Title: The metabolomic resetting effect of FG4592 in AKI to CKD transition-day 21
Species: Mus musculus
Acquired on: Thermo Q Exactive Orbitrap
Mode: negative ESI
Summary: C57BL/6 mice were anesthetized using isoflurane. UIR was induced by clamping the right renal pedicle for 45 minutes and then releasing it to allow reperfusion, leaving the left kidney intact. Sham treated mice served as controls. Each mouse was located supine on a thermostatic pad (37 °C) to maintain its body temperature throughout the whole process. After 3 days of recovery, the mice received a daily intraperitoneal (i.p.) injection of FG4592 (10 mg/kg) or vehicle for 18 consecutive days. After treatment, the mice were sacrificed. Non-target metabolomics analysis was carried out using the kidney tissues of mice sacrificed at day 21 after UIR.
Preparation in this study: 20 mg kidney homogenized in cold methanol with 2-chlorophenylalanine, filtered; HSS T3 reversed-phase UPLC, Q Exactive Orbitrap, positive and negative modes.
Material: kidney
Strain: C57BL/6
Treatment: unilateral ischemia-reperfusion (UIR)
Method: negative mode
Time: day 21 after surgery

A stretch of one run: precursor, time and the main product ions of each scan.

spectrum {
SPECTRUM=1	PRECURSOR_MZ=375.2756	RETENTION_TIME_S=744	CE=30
Ion m/z	Abund
61.987	78
88.921	84
144.147	72
266.902	82
292.202	100
}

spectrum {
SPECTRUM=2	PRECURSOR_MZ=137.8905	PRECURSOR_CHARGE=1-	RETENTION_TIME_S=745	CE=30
Ion m/z	Abund
65.997	7
93.033	34
93.044	6
94.028	10
94.036	5
99.924	7
109.003	33
110.006	2
137.890	100
}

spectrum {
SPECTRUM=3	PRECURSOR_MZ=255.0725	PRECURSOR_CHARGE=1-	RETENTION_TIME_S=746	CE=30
Ion m/z	Abund
61.937	12
122.054	17
219.845	100
}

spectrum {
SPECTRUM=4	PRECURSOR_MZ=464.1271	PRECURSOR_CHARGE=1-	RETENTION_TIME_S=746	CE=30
Ion m/z	Abund
61.987	100
419.057	2
}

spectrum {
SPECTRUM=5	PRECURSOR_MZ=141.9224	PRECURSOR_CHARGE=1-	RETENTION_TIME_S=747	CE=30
Ion m/z	Abund
99.924	100
100.924	8
109.932	12
141.922	11
}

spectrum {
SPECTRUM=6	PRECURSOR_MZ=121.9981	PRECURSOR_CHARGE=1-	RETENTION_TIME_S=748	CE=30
Ion m/z	Abund
61.987	19
65.997	19
66.033	7
67.028	3
94.028	100
94.979	8
95.012	27
105.933	2
121.998	19
}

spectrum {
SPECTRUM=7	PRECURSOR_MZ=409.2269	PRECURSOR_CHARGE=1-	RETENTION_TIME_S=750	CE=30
Ion m/z	Abund
61.986	5
94.979	9
128.034	2
152.994	5
326.227	1
327.235	2
349.206	44
350.209	6
391.234	7
409.227	100
}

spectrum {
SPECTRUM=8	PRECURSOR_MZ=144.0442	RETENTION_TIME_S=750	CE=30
Ion m/z	Abund
74.023	5
99.924	27
100.075	5
100.924	12
100.932	6
101.059	4
101.923	32
115.919	100
116.927	4
144.044	54
}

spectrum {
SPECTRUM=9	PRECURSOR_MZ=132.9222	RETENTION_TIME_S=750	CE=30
Ion m/z	Abund
71.012	4
90.008	7
99.924	4
107.035	7
115.002	7
115.919	100
116.919	8
132.921	13
}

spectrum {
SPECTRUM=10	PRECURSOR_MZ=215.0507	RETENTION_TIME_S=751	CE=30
Ion m/z	Abund
59.012	6
144.007	2
163.862	2
177.902	3
193.078	1
209.209	2
215.051	100
}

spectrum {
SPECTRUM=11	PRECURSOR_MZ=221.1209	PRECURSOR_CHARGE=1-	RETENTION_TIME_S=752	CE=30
Ion m/z	Abund
71.048	37
73.106	15
102.064	15
121.028	30
134.036	100
206.021	25
}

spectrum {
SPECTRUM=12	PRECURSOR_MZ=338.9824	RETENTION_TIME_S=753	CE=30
Ion m/z	Abund
65.997	100
163.112	3
338.982	44
}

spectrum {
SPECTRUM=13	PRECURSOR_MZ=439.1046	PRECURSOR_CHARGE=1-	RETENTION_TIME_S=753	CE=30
Ion m/z	Abund
61.987	100
61.989	15
78.957	26
140.010	17
196.036	23
197.041	22
198.041	19
241.244	15
269.034	70
379.214	15
}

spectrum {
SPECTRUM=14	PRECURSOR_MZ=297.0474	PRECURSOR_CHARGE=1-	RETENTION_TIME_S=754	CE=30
Ion m/z	Abund
149.008	25
251.114	2
264.984	16
265.985	2
281.017	24
282.018	1
282.996	2
297.047	100
}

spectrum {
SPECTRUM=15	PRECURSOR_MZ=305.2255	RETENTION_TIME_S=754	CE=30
Ion m/z	Abund
59.055	3
68.024	4
81.886	3
85.909	3
191.068	31
193.099	20
277.087	4
305.223	100
}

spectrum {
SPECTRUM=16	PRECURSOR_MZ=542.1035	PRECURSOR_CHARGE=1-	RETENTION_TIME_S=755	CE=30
Ion m/z	Abund
61.987	100
152.995	11
255.234	9
256.236	12
}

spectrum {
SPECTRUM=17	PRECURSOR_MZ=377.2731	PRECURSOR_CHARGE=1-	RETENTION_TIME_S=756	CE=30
Ion m/z	Abund
61.987	100
94.979	96
134.078	78
189.098	73
211.921	72
270.016	80
}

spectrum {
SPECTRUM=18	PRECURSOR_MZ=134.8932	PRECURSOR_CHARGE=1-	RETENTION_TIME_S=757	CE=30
Ion m/z	Abund
92.024	4
99.924	1
134.893	100
}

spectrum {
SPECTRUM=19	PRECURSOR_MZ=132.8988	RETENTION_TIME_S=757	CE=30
Ion m/z	Abund
71.012	3
72.991	2
90.008	5
99.924	2
107.035	5
115.002	5
115.919	77
116.919	6
132.899	100
}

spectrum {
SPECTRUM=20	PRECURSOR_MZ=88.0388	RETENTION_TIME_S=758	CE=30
Ion m/z	Abund
59.012	5
71.012	4
88.039	100
}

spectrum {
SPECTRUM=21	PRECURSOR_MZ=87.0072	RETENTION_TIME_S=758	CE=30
Ion m/z	Abund
50.269	3
54.574	3
54.757	2
59.012	7
71.691	3
87.007	100
}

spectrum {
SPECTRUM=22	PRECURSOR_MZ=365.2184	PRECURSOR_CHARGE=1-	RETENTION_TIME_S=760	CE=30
Ion m/z	Abund
54.036	78
61.987	77
88.067	85
114.115	89
187.939	100
295.109	93
}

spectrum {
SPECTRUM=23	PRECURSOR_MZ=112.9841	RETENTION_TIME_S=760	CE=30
Ion m/z	Abund
57.033	3
68.994	100
69.033	3
85.003	11
85.028	10
97.930	4
112.984	5
}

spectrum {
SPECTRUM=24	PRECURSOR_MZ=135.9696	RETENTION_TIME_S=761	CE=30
Ion m/z	Abund
65.013	3
65.997	3
80.963	8
92.024	32
92.049	5
93.033	44
99.924	16
100.924	3
109.003	53
135.970	100
}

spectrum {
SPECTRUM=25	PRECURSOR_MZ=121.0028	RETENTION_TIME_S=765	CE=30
Ion m/z	Abund
54.894	2
61.987	25
65.997	85
70.028	5
93.033	5
93.992	3
94.028	100
95.103	3
121.003	36
}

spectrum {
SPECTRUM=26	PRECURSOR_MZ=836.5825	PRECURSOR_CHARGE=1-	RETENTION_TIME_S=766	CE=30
Ion m/z	Abund
78.957	8
152.994	7
229.196	15
255.234	6
283.242	68
311.224	6
327.233	100
328.236	9
448.322	17
466.331	53
}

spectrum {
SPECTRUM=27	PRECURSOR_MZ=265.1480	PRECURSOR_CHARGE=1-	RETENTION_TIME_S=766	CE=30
Ion m/z	Abund
96.959	25
265.148	100
}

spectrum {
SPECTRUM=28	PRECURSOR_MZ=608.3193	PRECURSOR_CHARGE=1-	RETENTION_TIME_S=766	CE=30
Ion m/z	Abund
112.984	100
113.023	7
145.049	5
255.232	7
}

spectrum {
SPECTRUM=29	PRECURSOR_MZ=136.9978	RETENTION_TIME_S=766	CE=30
Ion m/z	Abund
65.997	11
93.033	100
94.028	9
99.924	15
109.003	88
}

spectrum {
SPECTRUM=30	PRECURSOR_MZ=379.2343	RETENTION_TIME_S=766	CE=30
Ion m/z	Abund
93.678	3
94.787	3
194.616	3
213.341	3
275.151	17
333.229	100
334.232	11
}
